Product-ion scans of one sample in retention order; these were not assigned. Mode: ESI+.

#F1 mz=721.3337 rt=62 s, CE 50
mz[200.0847]=97 | mz[237.4202]=96 | mz[306.9694]=100

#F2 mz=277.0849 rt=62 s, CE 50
mz[58.7496]=100 | mz[80.6589]=95 | mz[145.8925]=88

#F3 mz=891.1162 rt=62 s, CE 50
mz[553.3084]=70 | mz[575.7473]=72 | mz[888.4291]=100

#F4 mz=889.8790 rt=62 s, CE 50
mz[103.8693]=94 | mz[110.0715]=87 | mz[162.8547]=77 | mz[491.9933]=82 | mz[697.3065]=100

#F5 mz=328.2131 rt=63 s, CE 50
mz[60.4780]=87 | mz[94.9322]=98 | mz[168.5746]=100 | mz[312.8712]=84

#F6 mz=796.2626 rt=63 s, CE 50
mz[84.7731]=64 | mz[89.6459]=64 | mz[207.3221]=85 | mz[298.7477]=70 | mz[459.6950]=100 | mz[535.0267]=69

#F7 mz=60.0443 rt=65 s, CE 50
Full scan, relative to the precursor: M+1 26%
mz[42.0338]=2 | mz[43.0178]=36 | mz[60.0443]=100

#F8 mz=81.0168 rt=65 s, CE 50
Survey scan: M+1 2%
mz[42.0339]=2 | mz[63.0063]=11 | mz[64.0142]=5 | mz[65.9935]=25 | mz[81.0169]=100

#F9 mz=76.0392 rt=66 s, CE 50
mz[76.0395]=100

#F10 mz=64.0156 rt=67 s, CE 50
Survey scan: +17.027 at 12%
mz[42.6995]=95 | mz[44.0458]=100

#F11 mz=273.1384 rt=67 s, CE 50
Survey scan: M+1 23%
mz[95.9223]=53 | mz[167.0726]=100 | mz[180.0823]=61 | mz[197.9154]=63 | mz[273.1402]=64

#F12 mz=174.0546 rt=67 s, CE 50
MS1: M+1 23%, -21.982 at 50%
mz[40.8825]=50 | mz[43.8141]=52 | mz[46.6753]=67 | mz[48.9517]=48 | mz[70.3060]=61 | mz[92.3218]=63 | mz[114.5741]=60 | mz[115.7267]=58 | mz[174.0545]=100

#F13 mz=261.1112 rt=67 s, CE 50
mz[62.9675]=79 | mz[64.4338]=76 | mz[64.4382]=78 | mz[69.7700]=90 | mz[77.3016]=92 | mz[109.2615]=78 | mz[172.7716]=100

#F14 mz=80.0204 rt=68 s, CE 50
mz[62.0100]=27 | mz[62.0140]=51 | mz[63.9978]=58 | mz[64.9972]=58 | mz[65.0008]=34 | mz[80.0203]=100

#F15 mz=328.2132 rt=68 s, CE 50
mz[76.3431]=92 | mz[90.7458]=89 | mz[109.6970]=83 | mz[112.2840]=85 | mz[132.2693]=100 | mz[139.0284]=98

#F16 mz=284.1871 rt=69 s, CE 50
mz[89.0596]=100 | mz[122.4853]=72 | mz[151.3526]=62 | mz[260.8420]=58

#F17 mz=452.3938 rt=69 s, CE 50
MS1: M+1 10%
mz[50.4738]=100 | mz[58.2114]=90 | mz[73.3228]=75 | mz[73.9463]=77 | mz[103.9089]=80 | mz[144.0985]=76

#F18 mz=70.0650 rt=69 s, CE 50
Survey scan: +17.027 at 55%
mz[41.5330]=19 | mz[70.0649]=100

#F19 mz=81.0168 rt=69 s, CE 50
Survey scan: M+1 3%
mz[42.0337]=3 | mz[63.0064]=8 | mz[64.0141]=2 | mz[65.9934]=18 | mz[81.0169]=100

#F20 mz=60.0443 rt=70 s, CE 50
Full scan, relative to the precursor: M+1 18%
mz[42.0337]=2 | mz[43.0178]=37 | mz[60.0443]=100

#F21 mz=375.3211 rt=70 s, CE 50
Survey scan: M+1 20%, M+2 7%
mz[66.5507]=83 | mz[75.9896]=97 | mz[79.7819]=83 | mz[104.7182]=86 | mz[204.4632]=100

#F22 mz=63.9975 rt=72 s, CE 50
mz[52.0702]=100

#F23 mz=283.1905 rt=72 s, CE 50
mz[89.0596]=100 | mz[174.2681]=29

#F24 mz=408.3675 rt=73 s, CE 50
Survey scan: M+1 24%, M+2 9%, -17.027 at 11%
mz[51.0479]=94 | mz[54.0553]=97 | mz[54.2072]=88 | mz[228.3569]=100

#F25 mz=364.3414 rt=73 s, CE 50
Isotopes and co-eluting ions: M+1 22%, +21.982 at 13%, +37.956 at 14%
mz[88.8723]=95 | mz[136.0306]=87 | mz[156.9703]=87 | mz[195.9505]=100

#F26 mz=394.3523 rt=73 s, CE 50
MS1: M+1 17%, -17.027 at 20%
mz[66.9873]=80 | mz[82.8025]=77 | mz[166.7523]=81 | mz[223.7197]=70 | mz[288.0902]=84 | mz[394.3507]=100

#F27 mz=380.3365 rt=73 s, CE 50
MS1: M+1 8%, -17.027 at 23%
mz[89.0600]=98 | mz[110.8468]=91 | mz[140.8448]=100 | mz[148.8816]=87

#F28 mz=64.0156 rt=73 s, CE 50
mz[45.7441]=100

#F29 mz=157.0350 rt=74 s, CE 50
mz[70.4154]=100 | mz[96.4859]=89 | mz[100.9761]=84

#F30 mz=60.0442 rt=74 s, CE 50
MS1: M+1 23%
mz[42.0337]=1 | mz[43.0178]=34 | mz[60.0443]=100

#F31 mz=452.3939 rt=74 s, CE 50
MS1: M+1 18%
mz[89.0597]=100 | mz[129.8847]=48 | mz[185.0196]=44 | mz[239.9824]=41

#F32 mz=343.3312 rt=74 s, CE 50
mz[79.9242]=78 | mz[110.4457]=87 | mz[123.6372]=92 | mz[323.2163]=100

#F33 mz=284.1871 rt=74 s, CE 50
mz[55.8784]=72 | mz[56.2892]=75 | mz[77.6497]=71 | mz[89.0600]=100 | mz[114.9187]=83 | mz[117.5779]=74 | mz[222.4208]=81 | mz[222.5509]=75

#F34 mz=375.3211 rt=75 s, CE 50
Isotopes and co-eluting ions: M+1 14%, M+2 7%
mz[52.5413]=98 | mz[66.0206]=97 | mz[71.6554]=100

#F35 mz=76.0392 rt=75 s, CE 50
mz[71.0815]=51 | mz[76.0394]=100

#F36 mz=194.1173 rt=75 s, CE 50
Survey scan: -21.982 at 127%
mz[59.0269]=24 | mz[77.2461]=25 | mz[107.8090]=24 | mz[135.0443]=100 | mz[178.5631]=22 | mz[194.1179]=43

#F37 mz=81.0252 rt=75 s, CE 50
mz[42.0338]=15 | mz[48.9908]=3 | mz[63.0064]=44 | mz[64.0142]=13 | mz[64.9856]=4 | mz[65.9935]=100

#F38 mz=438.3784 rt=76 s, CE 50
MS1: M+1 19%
mz[57.0466]=48 | mz[66.0350]=46 | mz[77.9818]=48 | mz[89.0599]=100 | mz[116.8995]=52 | mz[123.9885]=52

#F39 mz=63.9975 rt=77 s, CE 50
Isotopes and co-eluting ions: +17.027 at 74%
mz[41.1309]=81 | mz[44.1950]=100

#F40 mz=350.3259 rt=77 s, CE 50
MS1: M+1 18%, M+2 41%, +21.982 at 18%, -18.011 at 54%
mz[53.2056]=88 | mz[85.1012]=95 | mz[122.1582]=98 | mz[166.6620]=92 | mz[198.1430]=100

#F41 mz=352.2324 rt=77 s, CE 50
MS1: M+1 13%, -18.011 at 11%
mz[64.3104]=82 | mz[65.1466]=87 | mz[143.5155]=85 | mz[218.2458]=100 | mz[248.5790]=81 | mz[302.4234]=85

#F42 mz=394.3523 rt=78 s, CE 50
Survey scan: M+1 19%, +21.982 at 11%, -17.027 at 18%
mz[69.0075]=68 | mz[87.0951]=79 | mz[89.0596]=100 | mz[320.8315]=77 | mz[394.3483]=97

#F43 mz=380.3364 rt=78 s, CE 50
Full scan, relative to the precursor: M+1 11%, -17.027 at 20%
mz[57.2234]=88 | mz[68.6588]=79 | mz[80.2137]=69 | mz[255.3962]=94 | mz[259.5119]=78 | mz[284.8682]=100

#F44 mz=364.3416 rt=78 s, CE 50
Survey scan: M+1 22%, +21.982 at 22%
mz[84.4407]=85 | mz[85.9698]=100 | mz[95.9013]=100 | mz[126.3376]=80 | mz[195.7562]=92 | mz[254.4234]=94 | mz[297.0853]=92

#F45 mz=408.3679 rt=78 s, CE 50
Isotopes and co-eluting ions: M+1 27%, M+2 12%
mz[56.3878]=71 | mz[58.8074]=71 | mz[60.6994]=63 | mz[62.3438]=75 | mz[83.4722]=74 | mz[89.0596]=80 | mz[228.4177]=100 | mz[389.9276]=72

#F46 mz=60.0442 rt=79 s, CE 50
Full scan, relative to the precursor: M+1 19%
mz[42.0338]=1 | mz[43.0178]=35 | mz[60.0443]=100

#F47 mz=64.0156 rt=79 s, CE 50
mz[55.1932]=100

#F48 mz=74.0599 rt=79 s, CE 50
mz[46.0651]=100 | mz[74.0600]=9

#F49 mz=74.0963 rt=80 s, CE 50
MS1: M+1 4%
mz[46.0650]=12 | mz[74.0964]=100

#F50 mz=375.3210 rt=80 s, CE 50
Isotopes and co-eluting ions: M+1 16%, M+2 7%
mz[51.4216]=94 | mz[56.2144]=88 | mz[59.3038]=79 | mz[65.1670]=92 | mz[83.2850]=99 | mz[99.0507]=100 | mz[275.1921]=88

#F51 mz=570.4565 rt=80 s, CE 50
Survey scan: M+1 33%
mz[89.0596]=100 | mz[89.3792]=47 | mz[94.3020]=54 | mz[129.6781]=48 | mz[343.9722]=49

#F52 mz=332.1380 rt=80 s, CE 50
mz[58.0650]=42 | mz[91.0541]=100 | mz[240.2685]=25 | mz[240.2996]=1

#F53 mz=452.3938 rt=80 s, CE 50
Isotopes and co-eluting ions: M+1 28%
mz[51.6082]=76 | mz[58.6892]=62 | mz[65.0239]=68 | mz[89.0594]=100 | mz[204.4814]=78

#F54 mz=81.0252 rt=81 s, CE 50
mz[40.9069]=2 | mz[42.0338]=14 | mz[48.9907]=3 | mz[61.0108]=2 | mz[63.0064]=50 | mz[64.0142]=14 | mz[64.9857]=5 | mz[65.9935]=100

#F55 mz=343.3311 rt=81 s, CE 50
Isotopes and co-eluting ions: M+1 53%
mz[51.1137]=92 | mz[98.0859]=98 | mz[218.4148]=100

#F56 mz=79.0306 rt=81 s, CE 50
mz[42.0338]=15 | mz[46.9951]=3 | mz[61.0106]=47 | mz[62.0184]=12 | mz[62.9898]=5 | mz[63.9977]=100

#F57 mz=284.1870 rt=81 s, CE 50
mz[51.9646]=32 | mz[74.1022]=32 | mz[89.0598]=100 | mz[110.0136]=40 | mz[133.0861]=41 | mz[267.0808]=35

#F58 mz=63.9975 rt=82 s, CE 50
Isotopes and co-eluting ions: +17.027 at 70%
mz[40.4644]=100

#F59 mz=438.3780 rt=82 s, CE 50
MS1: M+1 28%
mz[51.9718]=41 | mz[89.0597]=100 | mz[94.7592]=48 | mz[113.9168]=40 | mz[189.6823]=38 | mz[244.7036]=40

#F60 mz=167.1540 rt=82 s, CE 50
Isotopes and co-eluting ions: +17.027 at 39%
mz[116.8740]=15 | mz[167.1539]=100

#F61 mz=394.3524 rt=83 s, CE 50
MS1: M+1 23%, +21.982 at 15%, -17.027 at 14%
mz[91.0422]=51 | mz[95.0963]=51 | mz[105.0998]=68 | mz[354.4305]=52 | mz[394.3469]=100

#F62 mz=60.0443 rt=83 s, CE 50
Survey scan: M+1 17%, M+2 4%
mz[42.0338]=2 | mz[43.0178]=36 | mz[60.0443]=100

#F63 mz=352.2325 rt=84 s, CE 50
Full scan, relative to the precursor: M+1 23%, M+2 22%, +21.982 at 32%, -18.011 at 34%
mz[51.2310]=84 | mz[52.4600]=85 | mz[54.7659]=100 | mz[70.9036]=86 | mz[126.6537]=87 | mz[137.7438]=93 | mz[157.6621]=89 | mz[340.6948]=99

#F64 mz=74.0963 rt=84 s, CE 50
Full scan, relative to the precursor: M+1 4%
mz[46.0651]=10 | mz[74.0964]=100

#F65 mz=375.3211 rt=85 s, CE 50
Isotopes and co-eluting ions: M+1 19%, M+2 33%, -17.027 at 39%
mz[54.9644]=86 | mz[65.0074]=86 | mz[99.0489]=100 | mz[134.0791]=80 | mz[169.1245]=87 | mz[176.8399]=85

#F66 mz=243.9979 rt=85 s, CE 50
mz[67.5576]=24 | mz[75.0442]=100 | mz[181.1593]=30

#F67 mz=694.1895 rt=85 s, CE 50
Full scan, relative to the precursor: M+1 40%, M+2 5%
mz[111.8691]=1 | mz[125.8835]=1 | mz[467.0939]=2 | mz[468.1062]=3 | mz[469.1107]=2 | mz[482.1192]=5 | mz[483.1255]=15 | mz[497.1415]=46 | mz[498.1492]=63 | mz[557.0497]=2 | mz[557.1630]=78 | mz[557.2753]=2 | mz[616.0743]=1 | mz[616.1760]=100

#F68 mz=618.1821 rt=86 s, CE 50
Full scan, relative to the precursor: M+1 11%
mz[302.2094]=7 | mz[399.8371]=7 | mz[485.1264]=12 | mz[486.1341]=13 | mz[498.1490]=16 | mz[499.1482]=33 | mz[500.1526]=55 | mz[501.1455]=87 | mz[558.1686]=8 | mz[559.1702]=18 | mz[560.1645]=100

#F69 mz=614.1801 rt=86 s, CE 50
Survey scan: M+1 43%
mz[465.0984]=2 | mz[466.1067]=5 | mz[468.1263]=2 | mz[469.1298]=2 | mz[479.1160]=3 | mz[480.1221]=8 | mz[481.1301]=16 | mz[494.1378]=3 | mz[495.0547]=2 | mz[495.1467]=49 | mz[496.1540]=79 | mz[541.1499]=2 | mz[555.1675]=72 | mz[614.1808]=100

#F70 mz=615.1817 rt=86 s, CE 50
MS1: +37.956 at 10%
mz[206.2477]=3 | mz[467.1078]=4 | mz[468.1064]=4 | mz[481.1226]=11 | mz[482.1319]=16 | mz[483.1353]=6 | mz[495.1417]=8 | mz[496.1499]=44 | mz[497.1547]=64 | mz[498.1504]=15 | mz[555.1678]=4 | mz[556.1690]=63 | mz[557.1633]=16 | mz[615.1820]=100

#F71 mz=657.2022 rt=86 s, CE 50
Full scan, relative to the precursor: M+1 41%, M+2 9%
mz[88.8061]=95 | mz[114.6289]=92 | mz[114.9809]=91 | mz[428.8654]=100

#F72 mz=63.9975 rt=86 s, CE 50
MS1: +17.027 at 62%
mz[41.3343]=99 | mz[44.2676]=100

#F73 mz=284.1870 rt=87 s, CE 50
mz[89.0600]=100 | mz[116.0745]=52 | mz[150.9526]=49

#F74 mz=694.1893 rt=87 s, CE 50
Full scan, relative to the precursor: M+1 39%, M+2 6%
mz[430.9873]=9 | mz[483.1274]=20 | mz[484.1263]=9 | mz[485.1274]=11 | mz[497.1452]=33 | mz[498.1454]=53 | mz[499.1466]=41 | mz[500.1568]=43 | mz[514.9594]=9 | mz[557.1652]=44 | mz[558.1666]=13 | mz[559.1692]=45 | mz[616.1732]=55 | mz[618.1830]=100

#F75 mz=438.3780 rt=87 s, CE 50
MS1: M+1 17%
mz[89.0599]=100 | mz[159.9829]=64 | mz[161.0293]=71 | mz[221.1090]=74

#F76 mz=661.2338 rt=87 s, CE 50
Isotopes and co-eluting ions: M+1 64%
mz[357.8245]=34 | mz[484.1335]=38 | mz[485.1428]=41 | mz[497.1425]=55 | mz[498.1501]=96 | mz[544.1569]=79 | mz[557.1622]=90 | mz[616.1768]=100

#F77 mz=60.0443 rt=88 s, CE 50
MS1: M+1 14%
mz[42.0337]=1 | mz[43.0178]=36 | mz[60.0443]=100

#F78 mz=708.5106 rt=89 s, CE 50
mz[155.0687]=14 | mz[327.0782]=74 | mz[383.1404]=65 | mz[439.2036]=68 | mz[495.2649]=100 | mz[551.3300]=62 | mz[607.3889]=21

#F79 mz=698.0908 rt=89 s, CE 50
mz[469.1118]=17 | mz[488.1105]=16 | mz[495.1240]=24 | mz[496.1371]=40 | mz[498.1491]=32 | mz[499.1536]=30 | mz[503.1296]=62 | mz[511.1583]=24 | mz[518.1571]=100 | mz[558.1630]=36 | mz[582.0834]=47 | mz[617.1788]=37 | mz[636.0874]=23 | mz[654.1027]=18

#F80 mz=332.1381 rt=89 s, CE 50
mz[58.0651]=38 | mz[91.0541]=100 | mz[240.2684]=24

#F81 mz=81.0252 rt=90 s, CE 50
mz[42.0337]=16 | mz[48.9907]=2 | mz[54.0336]=2 | mz[63.0064]=48 | mz[64.0142]=10 | mz[64.9857]=4 | mz[65.9935]=100

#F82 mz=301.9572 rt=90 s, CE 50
mz[62.0184]=100 | mz[165.0942]=60 | mz[181.1751]=50 | mz[256.0964]=71

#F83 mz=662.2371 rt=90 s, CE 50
mz[89.0607]=34 | mz[133.8655]=33 | mz[436.2676]=29 | mz[485.1411]=34 | mz[486.1484]=46 | mz[497.1360]=43 | mz[498.1491]=80 | mz[499.1525]=100 | mz[545.1602]=40 | mz[557.1646]=48 | mz[558.1647]=64 | mz[616.1812]=45 | mz[617.1805]=94

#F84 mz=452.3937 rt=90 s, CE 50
mz[78.0609]=46 | mz[84.9894]=52 | mz[89.0598]=100 | mz[92.0758]=43 | mz[386.6566]=48 | mz[408.9455]=60

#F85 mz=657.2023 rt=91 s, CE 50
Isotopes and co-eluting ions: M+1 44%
mz[159.9583]=39 | mz[288.2542]=39 | mz[452.5466]=34 | mz[498.1515]=56 | mz[557.1661]=79 | mz[616.1812]=100

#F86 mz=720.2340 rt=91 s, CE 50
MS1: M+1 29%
mz[291.9049]=16 | mz[498.1521]=48 | mz[557.1626]=53 | mz[616.1802]=100

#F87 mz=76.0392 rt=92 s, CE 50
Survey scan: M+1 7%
mz[44.4226]=30 | mz[76.0395]=100

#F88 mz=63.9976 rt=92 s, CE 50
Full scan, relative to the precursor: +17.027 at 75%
mz[49.2480]=100

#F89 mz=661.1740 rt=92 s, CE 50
mz[467.0935]=16 | mz[469.1080]=16 | mz[482.1193]=16 | mz[483.1247]=39 | mz[484.1343]=30 | mz[485.1418]=60 | mz[497.1435]=57 | mz[498.1509]=100 | mz[543.1500]=18 | mz[544.1571]=37 | mz[557.1609]=99 | mz[615.1647]=20 | mz[616.1760]=78 | mz[617.1785]=29

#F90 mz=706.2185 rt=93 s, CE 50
mz[79.0478]=53 | mz[108.0268]=51 | mz[184.0732]=70 | mz[188.0194]=54 | mz[193.8025]=49 | mz[207.8084]=64 | mz[236.9735]=60 | mz[292.1222]=61 | mz[337.6764]=53 | mz[346.7939]=54 | mz[351.0100]=59 | mz[498.1430]=58 | mz[557.1660]=100 | mz[616.1766]=79

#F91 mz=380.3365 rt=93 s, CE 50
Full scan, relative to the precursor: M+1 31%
mz[64.5282]=87 | mz[70.9023]=96 | mz[72.0281]=85 | mz[91.5343]=88 | mz[100.7477]=100 | mz[247.8936]=91

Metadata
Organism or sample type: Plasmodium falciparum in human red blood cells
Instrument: Thermo Orbitrap Exploris 240
Sample: dose: 41 µM; material: red blood cells; health: infected; time: 8 h; strain: PfD7-GFP; chromatography: HILIC; Atlantis Premier BEH Z-HILIC (100 x 2.1mm, 1.7um)
Data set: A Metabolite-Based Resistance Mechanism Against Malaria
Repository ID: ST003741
